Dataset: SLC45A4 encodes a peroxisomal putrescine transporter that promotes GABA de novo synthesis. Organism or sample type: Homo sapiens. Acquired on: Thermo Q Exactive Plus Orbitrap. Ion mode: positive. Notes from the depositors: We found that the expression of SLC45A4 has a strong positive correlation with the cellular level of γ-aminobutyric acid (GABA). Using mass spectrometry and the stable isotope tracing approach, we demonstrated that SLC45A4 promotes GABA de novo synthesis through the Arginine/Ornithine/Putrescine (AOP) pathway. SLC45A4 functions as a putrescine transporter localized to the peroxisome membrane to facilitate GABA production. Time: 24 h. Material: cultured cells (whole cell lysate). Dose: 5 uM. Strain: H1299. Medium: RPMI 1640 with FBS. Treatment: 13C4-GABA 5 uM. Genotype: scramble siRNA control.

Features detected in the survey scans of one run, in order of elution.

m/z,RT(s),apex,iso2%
222.112,470,3.4e4,-
239.665,470,3.2e4,-
367.124,471,1.7e5,-
542.200,471,1.3e5,-
444.379,471,1.3e5,-
401.206,471,1.1e5,-
351.147,471,1.1e5,-
81.045,471,7.7e4,-
371.315,471,6.9e4,-
293.195,471,4.2e4,-
533.711,471,3.4e4,-
310.201,471,3.3e4,-
497.231,471,7.7e4,-
307.196,471,4.3e4,-
618.236,471,3.6e4,-
106.075,471,3.3e4,-
530.702,471,4.2e4,-
321.146,471,3.3e4,-
237.196,472,3.8e4,-
97.076,472,3.3e4,-
182.009,472,3.3e4,-
157.109,472,3.3e4,-
188.091,472,3.9e4,-
352.305,472,3.6e4,-
445.067,472,3.5e4,-
536.182,472,4.6e4,-
402.210,472,3.9e4,-
350.141,472,3.9e4,-
232.079,472,3.2e4,-
310.222,473,6.2e4,-
346.146,473,3.6e4,-
381.253,473,5.6e4,-
335.181,473,5.3e4,-
224.128,473,4.2e4,-
232.069,474,5.9e4,-
102.034,474,4.3e4,-
168.154,474,8.3e4,-
73.085,474,3.5e4,-
324.274,475,4.1e4,-
373.175,475,4.2e4,-
